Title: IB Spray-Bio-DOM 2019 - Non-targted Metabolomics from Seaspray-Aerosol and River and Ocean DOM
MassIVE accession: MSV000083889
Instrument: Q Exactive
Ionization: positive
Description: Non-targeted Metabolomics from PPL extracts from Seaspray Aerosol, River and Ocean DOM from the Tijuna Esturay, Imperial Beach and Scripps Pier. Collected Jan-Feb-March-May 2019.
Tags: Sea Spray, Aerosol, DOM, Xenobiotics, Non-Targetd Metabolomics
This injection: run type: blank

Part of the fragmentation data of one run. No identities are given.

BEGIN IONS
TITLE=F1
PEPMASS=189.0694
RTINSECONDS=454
189.070 100
88.953 17
161.097 17
166.029 16
145.101 10
97.101 10
105.070 9
143.086 8
117.071 7
119.939 6
END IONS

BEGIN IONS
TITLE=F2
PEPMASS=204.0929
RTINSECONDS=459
204.093 100
139.982 13
126.055 5
138.056 3
176.106 2
END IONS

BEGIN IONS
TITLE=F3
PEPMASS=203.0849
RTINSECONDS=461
203.086 100
125.097 16
157.101 15
161.096 13
97.101 12
175.111 10
185.095 7
79.055 7
175.075 7
129.070 6
END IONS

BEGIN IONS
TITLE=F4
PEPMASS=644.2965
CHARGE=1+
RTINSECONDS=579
268.097 100
286.108 57
314.139 31
END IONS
